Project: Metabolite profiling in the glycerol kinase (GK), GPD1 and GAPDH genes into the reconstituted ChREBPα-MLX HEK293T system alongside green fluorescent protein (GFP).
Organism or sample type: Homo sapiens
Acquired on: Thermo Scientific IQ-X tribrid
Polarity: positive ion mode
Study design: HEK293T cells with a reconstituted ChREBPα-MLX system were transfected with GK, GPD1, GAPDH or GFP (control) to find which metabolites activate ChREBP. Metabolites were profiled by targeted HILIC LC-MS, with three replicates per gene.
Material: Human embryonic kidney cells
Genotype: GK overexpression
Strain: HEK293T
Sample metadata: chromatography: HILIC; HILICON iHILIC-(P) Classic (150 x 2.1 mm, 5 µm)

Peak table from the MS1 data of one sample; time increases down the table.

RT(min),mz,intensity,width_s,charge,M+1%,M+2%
3.69,117.074,6.0e4,63,-,-,-
3.69,160.114,3.9e4,12,-,-,-
3.69,290.269,3.7e4,52,-,-,-
3.69,369.214,3.5e4,17,-,-,-
3.71,220.108,2.1e5,6,-,-,-
3.71,365.208,6.1e4,58,-,-,-
3.71,316.151,4.8e4,60,-,-,-
3.71,383.219,3.8e4,28,-,-,-
3.73,203.139,3.2e5,48,1,9,-
3.73,377.146,3.2e5,16,1,20,-
3.73,125.071,2.7e5,41,-,-,-
3.73,99.055,2.6e5,26,-,-,-
3.73,226.180,1.5e5,51,1,17,-
3.73,237.124,1.4e5,50,1,15,-
3.73,239.139,1.3e5,58,1,13,-
3.73,194.154,1.3e5,101,-,-,-
3.73,212.165,1.1e5,100,-,-,-
3.73,400.245,9.0e4,56,-,-,-
3.73,257.150,7.5e4,56,-,-,-
3.73,121.966,7.2e4,67,-,-,-
3.73,227.103,5.1e4,32,-,-,-
3.73,452.395,5.0e4,10,-,-,-
3.73,402.188,4.7e4,12,-,-,-
3.73,240.160,4.4e4,50,-,-,-
3.73,277.095,4.2e4,17,-,-,-
3.73,97.040,4.0e4,55,-,-,-
3.73,221.096,3.9e4,10,-,-,-
3.73,115.050,3.7e4,12,-,-,-
3.73,173.038,3.6e4,20,-,-,-
3.73,157.134,3.5e4,34,-,-,-
3.73,352.306,3.5e4,15,-,-,-
3.76,86.060,6.1e5,15,-,-,-
3.76,144.982,4.6e5,67,-,-,-
3.76,257.114,2.5e5,12,-,-,-
3.76,146.980,1.9e5,62,-,-,-
3.76,209.129,1.4e5,15,-,-,-
3.76,304.212,5.9e4,16,-,-,-
3.76,172.074,4.4e4,20,-,-,-
3.76,192.087,4.3e4,23,-,-,-
3.76,313.176,4.2e4,37,-,-,-
3.76,245.113,4.2e4,26,-,-,-
3.78,104.107,4.1e5,16,1,6,-
3.78,92.037,1.6e5,215,-,-,-
3.78,112.087,6.7e4,103,-,-,-
3.78,117.066,4.9e4,23,-,-,-
3.78,252.025,4.3e4,12,-,-,-
3.78,248.995,4.0e4,10,-,-,-
3.78,143.118,3.9e4,47,-,-,-
3.78,160.133,3.7e4,12,-,-,-
3.81,83.060,3.8e5,22,-,-,-
3.81,124.087,3.5e5,61,-,-,-
3.81,89.060,5.3e4,25,-,-,-
3.83,125.071,2.6e5,6,-,-,-
3.83,99.055,2.4e5,40,-,-,-
3.83,219.080,1.6e5,16,-,-,-
3.83,264.144,8.6e4,22,-,-,-
3.83,306.077,7.6e4,15,-,-,-
3.83,245.150,6.5e4,22,-,-,-
3.83,100.039,6.3e4,9,-,-,-
3.83,264.969,4.6e4,26,-,-,-
3.83,296.065,4.2e4,10,-,-,-
3.83,421.174,3.9e4,34,-,-,-
3.86,173.081,4.3e5,15,-,-,-
3.86,233.153,4.3e5,18,-,-,-
3.86,187.058,3.4e5,10,-,-,-
3.86,158.081,3.2e5,20,-,-,-
3.86,176.092,3.0e5,19,-,-,-
3.86,81.045,2.7e5,128,-,-,-
3.86,224.074,2.7e5,10,1,12,-
3.86,203.032,2.5e5,10,-,-,-
3.86,119.070,1.9e5,15,-,-,-
3.86,85.029,1.8e5,13,-,-,-
3.86,236.128,1.4e5,17,-,-,-
3.86,343.198,1.4e5,25,-,-,-
3.86,204.123,1.2e5,17,-,-,-
3.86,515.210,9.2e4,7,-,-,-
3.86,290.117,8.6e4,7,-,-,-
3.86,306.113,7.4e4,6,-,-,-
3.86,133.080,7.2e4,29,-,-,-
3.86,193.064,6.9e4,6,-,-,-
3.86,341.183,6.3e4,12,-,-,-
3.86,76.039,5.0e4,41,-,-,-
3.86,71.049,3.9e4,7,-,-,-
3.86,145.134,3.7e4,37,-,-,-
3.88,454.186,5.0e5,6,-,-,-
3.88,307.133,4.8e5,4,-,-,-
3.88,158.118,4.8e5,12,1,11,-
3.88,174.076,4.5e5,6,-,-,-
3.88,180.077,4.5e5,4,-,-,-
3.88,196.097,4.4e5,4,-,-,-
3.88,95.060,4.1e5,4,-,-,-
3.88,128.071,4.1e5,34,1,8,-
3.88,323.107,4.0e5,7,1,13,-
3.88,199.085,2.7e5,4,-,-,-
3.88,147.065,2.5e5,17,-,-,-
3.88,255.146,2.2e5,6,-,-,-
3.88,329.183,2.1e5,10,-,-,-
3.88,346.162,2.1e5,9,-,-,-
3.88,272.161,2.0e5,9,-,-,-
3.88,103.039,1.9e5,16,-,-,-
